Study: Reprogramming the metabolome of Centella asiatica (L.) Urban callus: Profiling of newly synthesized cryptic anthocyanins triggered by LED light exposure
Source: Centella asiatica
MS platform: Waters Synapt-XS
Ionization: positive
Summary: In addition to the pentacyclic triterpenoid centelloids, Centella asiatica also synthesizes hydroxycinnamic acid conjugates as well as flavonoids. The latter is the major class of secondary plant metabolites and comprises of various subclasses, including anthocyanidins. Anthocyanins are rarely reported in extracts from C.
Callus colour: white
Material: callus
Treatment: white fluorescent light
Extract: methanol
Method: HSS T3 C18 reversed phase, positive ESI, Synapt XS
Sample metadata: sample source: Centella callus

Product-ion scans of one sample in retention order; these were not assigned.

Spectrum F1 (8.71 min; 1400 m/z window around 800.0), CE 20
strong (>30%): 287.0510 287.0653 287.0770 287.1126 301.0813
medium (5-30%): 287.1324 301.1046

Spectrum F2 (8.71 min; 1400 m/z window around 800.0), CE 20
strong (>30%): 301.0728 301.0906

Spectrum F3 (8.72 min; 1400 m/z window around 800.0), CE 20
strong (>30%): 301.0733 301.0946 305.0923

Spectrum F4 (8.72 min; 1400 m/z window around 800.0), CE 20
strong (>30%): 241.1210 287.0557 287.0753 301.0828 301.1019

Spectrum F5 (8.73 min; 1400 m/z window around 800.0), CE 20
strong (>30%): 241.1146 241.1248 287.0555 287.0659 287.0841 301.0789
medium (5-30%): 301.0978 301.1084

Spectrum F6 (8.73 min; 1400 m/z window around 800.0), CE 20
strong (>30%): 241.1178 287.0582 287.0724

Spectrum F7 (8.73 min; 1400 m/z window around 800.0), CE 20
strong (>30%): 241.1059 241.1149 241.1256 241.1370 301.0836 301.1018 301.1181
medium (5-30%): 301.0601 301.1317

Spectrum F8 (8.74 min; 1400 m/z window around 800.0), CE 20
strong (>30%): 241.1275 301.0822 301.0984

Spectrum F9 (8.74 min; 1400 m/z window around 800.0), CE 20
strong (>30%): 241.1206 301.0832 301.1114
medium (5-30%): 301.0571

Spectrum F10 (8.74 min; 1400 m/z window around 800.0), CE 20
strong (>30%): 241.1302 287.0512 287.0720 301.0962

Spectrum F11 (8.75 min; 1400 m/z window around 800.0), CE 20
strong (>30%): 241.1212 301.0773 301.0878
medium (5-30%): 301.1046

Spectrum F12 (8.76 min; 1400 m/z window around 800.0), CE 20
strong (>30%): 241.1205 287.0641 287.0846 301.0810 301.0953
medium (5-30%): 301.0602
